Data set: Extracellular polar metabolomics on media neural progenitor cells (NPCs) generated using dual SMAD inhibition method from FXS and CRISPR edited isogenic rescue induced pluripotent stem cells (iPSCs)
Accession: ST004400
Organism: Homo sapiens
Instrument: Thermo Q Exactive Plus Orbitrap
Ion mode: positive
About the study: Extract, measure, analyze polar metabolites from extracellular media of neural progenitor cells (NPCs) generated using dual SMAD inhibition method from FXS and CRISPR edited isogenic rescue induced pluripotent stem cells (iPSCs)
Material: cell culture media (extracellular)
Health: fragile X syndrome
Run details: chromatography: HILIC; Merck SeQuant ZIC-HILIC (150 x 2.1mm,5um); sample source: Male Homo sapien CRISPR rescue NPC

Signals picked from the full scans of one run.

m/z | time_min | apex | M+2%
150.055 | 10.87 | 3.4e4 | -
222.116 | 10.89 | 1.6e5 | -
150.077 | 10.89 | 1.5e5 | -
292.942 | 10.89 | 8.5e4 | -
297.897 | 10.89 | 7.2e4 | -
179.081 | 10.89 | 5.0e4 | -
133.101 | 10.89 | 3.9e4 | -
192.098 | 10.89 | 3.7e4 | -
358.233 | 10.89 | 3.6e4 | -
429.278 | 10.92 | 4.8e4 | -
161.071 | 10.92 | 4.3e4 | -
163.123 | 10.92 | 4.2e4 | -
150.091 | 10.92 | 4.0e4 | -
200.092 | 10.92 | 3.4e4 | -
118.091 | 10.94 | 1.0e5 | -
229.118 | 10.94 | 8.1e4 | -
215.102 | 10.94 | 6.6e4 | -
209.092 | 10.94 | 6.0e4 | -
122.086 | 10.94 | 4.3e4 | -
95.086 | 10.94 | 3.3e4 | -
195.106 | 10.96 | 2.3e5 | -
244.023 | 10.96 | 8.0e4 | -
152.057 | 10.96 | 5.1e4 | -
266.109 | 10.96 | 3.1e4 | -
164.920 | 10.99 | 1.6e5 | -
269.210 | 10.99 | 4.8e4 | -
365.206 | 10.99 | 4.1e4 | -
117.066 | 10.99 | 4.0e4 | -
178.086 | 10.99 | 4.0e4 | -
172.133 | 10.99 | 3.9e4 | -
164.128 | 11.01 | 2.9e5 | -
188.176 | 11.01 | 9.5e4 | -
316.189 | 11.01 | 6.4e4 | -
230.149 | 11.04 | 1.6e5 | -
251.096 | 11.04 | 1.3e5 | -
176.139 | 11.04 | 6.7e4 | -
157.028 | 11.04 | 4.1e4 | -
146.043 | 11.04 | 3.9e4 | -
201.160 | 11.04 | 3.7e4 | -
126.128 | 11.04 | 3.4e4 | -
